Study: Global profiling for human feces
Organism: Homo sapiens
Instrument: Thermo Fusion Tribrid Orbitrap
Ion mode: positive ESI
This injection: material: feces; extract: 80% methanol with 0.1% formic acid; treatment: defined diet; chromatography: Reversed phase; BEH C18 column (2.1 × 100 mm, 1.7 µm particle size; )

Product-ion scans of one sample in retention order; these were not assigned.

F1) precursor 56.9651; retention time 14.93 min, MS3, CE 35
Mass,Intensity
56.965,100.00
55.930,89.26

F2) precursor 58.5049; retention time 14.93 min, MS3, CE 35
Mass,Intensity
54.558,100.00
51.057,98.10
55.561,85.40
54.372,85.21
50.244,80.66
51.930,75.34
50.553,71.92

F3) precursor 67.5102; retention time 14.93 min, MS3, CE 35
Mass,Intensity
66.853,100.00

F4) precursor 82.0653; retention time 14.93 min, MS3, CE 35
Mass,Intensity
55.054,100.00
66.864,99.51

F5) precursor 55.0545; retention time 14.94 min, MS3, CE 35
Mass,Intensity
51.998,100.00
52.201,85.36
52.361,85.21
50.297,79.63
51.991,73.19

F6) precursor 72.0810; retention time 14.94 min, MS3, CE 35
Mass,Intensity
72.081,100.00
57.058,48.29
55.054,21.55

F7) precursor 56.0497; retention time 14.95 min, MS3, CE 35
Mass,Intensity
56.050,100.00
53.132,83.25
52.920,81.84
51.212,73.58
53.695,71.97
52.746,71.88
51.251,65.58

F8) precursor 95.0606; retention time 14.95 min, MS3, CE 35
Mass,Intensity
95.060,100.00
68.050,25.51
54.034,20.06
60.596,12.35

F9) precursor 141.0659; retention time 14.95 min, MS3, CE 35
Mass,Intensity
141.066,100.00
111.091,80.71
114.544,72.80
62.508,64.16

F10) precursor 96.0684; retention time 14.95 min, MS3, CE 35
Mass,Intensity
68.050,100.00
54.034,67.99
68.144,40.80

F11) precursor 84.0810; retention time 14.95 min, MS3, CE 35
Mass,Intensity
76.982,100.00
51.415,98.63
59.276,96.92
76.713,93.95
50.194,92.14
80.479,91.41
69.306,87.50
59.091,86.77
55.933,86.67
61.009,85.21
80.931,84.77
63.977,82.71
82.517,82.52
61.953,80.96
81.043,79.59
52.639,79.49
73.142,77.20
70.921,76.37
57.543,75.63
52.719,75.20
70.944,73.68
66.236,73.24
61.340,71.83
51.200,69.38

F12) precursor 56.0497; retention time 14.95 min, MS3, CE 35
Mass,Intensity
53.878,100.00
50.753,97.40
54.179,94.22
54.056,91.72

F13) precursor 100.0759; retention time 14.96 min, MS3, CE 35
Mass,Intensity
100.076,100.00
56.050,49.88
58.029,20.54
80.463,19.71
86.496,18.86

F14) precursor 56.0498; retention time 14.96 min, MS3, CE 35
Mass,Intensity
56.050,100.00
54.363,46.78

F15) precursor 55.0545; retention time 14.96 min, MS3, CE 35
Mass,Intensity
50.919,100.00
51.943,99.01
52.048,98.03
51.851,94.47

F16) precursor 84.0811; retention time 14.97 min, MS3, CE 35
Mass,Intensity
84.081,100.00
56.050,52.98
55.055,5.94
54.492,4.09
71.933,3.92

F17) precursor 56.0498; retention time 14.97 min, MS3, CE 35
Mass,Intensity
52.618,100.00
50.348,99.02
53.598,93.07
54.489,85.99
53.565,84.52
52.326,77.93

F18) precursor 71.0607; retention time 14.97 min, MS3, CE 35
Mass,Intensity
71.061,100.00
51.150,29.76

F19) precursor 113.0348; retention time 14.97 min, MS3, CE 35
Mass,Intensity
62.437,100.00
81.354,99.71
82.379,97.85
62.635,96.88
109.562,96.39
97.873,94.82
66.685,94.53
50.864,91.55
50.363,91.02
89.698,88.62
77.626,87.84
74.328,86.96
76.401,86.52
62.198,86.33
64.372,84.57
58.962,84.13
80.578,83.50
68.531,82.42

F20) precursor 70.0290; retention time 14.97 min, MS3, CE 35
Mass,Intensity
55.284,100.00
55.387,88.48
53.882,85.50
60.622,78.12
70.029,77.29
54.626,71.34
59.841,71.34
57.523,69.04
52.400,67.72
55.291,61.87

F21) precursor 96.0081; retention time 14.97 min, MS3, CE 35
Mass,Intensity
91.529,100.00
81.711,89.84
91.208,89.55

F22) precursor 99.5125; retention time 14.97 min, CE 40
Mass,Intensity
57.045,100.00
56.050,83.35

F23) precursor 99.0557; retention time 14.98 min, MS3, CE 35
Mass,Intensity
71.493,100.00
95.660,97.80
78.893,94.04
73.751,92.68
67.731,90.92
52.744,87.89
52.173,86.13
67.903,83.89
72.799,83.01
57.804,80.03
73.208,79.64
64.377,78.08
55.745,75.73
60.113,66.99
52.216,66.31

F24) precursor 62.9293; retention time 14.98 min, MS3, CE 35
Mass,Intensity
62.929,100.00
51.000,32.13
56.648,31.03
57.805,27.66
53.383,26.05
50.280,24.46

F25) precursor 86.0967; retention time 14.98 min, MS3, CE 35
Mass,Intensity
86.097,100.00
52.532,48.95
66.005,48.46
76.671,43.99
74.421,43.07
61.978,42.53
72.715,41.11
81.412,40.53
53.393,40.36
77.198,40.23
72.293,40.01
60.198,39.84
50.705,39.31
50.152,39.06
75.968,38.26
57.025,38.13
68.926,37.87
81.091,35.57
80.568,35.50
67.966,35.01
52.774,34.16
58.533,33.72
62.125,33.42
70.568,32.71

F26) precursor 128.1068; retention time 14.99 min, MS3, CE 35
Mass,Intensity
100.405,100.00
61.816,82.91
66.718,79.79
73.098,79.25
86.865,79.00
95.050,78.17
110.674,77.25
93.942,76.03
71.581,75.49
53.314,74.12
102.010,73.78
75.728,70.90
86.598,70.12
90.345,69.82
122.650,69.63
122.848,69.29
57.566,68.85
65.323,68.55
81.052,67.72
106.541,67.53
57.488,67.09

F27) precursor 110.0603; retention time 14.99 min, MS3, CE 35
Mass,Intensity
110.061,100.00
59.963,37.11
51.432,32.23
50.684,31.40
79.122,31.01

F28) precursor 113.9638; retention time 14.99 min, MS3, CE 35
Mass,Intensity
72.938,100.00
95.903,28.88
74.774,28.64
109.752,28.56
78.397,28.37
58.147,27.61
112.414,27.37
59.977,27.25
77.555,26.88
52.498,26.83
52.448,26.29
51.230,26.22
80.103,26.20
54.793,26.03
111.072,25.73
78.675,25.71
78.253,25.27
79.912,25.15
85.274,25.10
62.204,24.94
65.297,24.49
84.177,24.40
55.927,22.96
51.022,22.31

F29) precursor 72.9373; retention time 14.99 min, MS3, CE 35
Mass,Intensity
59.189,100.00
55.934,98.83
64.065,93.16
66.524,87.74
63.513,86.43
63.591,84.62
58.513,84.57
50.621,83.69
62.907,81.59
54.795,80.81

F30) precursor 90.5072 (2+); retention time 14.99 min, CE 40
Mass,Intensity
57.935,100.00
72.081,79.93
115.964,73.39
116.972,57.03
56.965,38.26
97.010,27.98
178.280,24.04
133.975,23.28
88.005,17.72
172.366,12.60
146.360,11.78
61.821,11.62
79.488,11.53
59.660,11.50
68.406,11.31
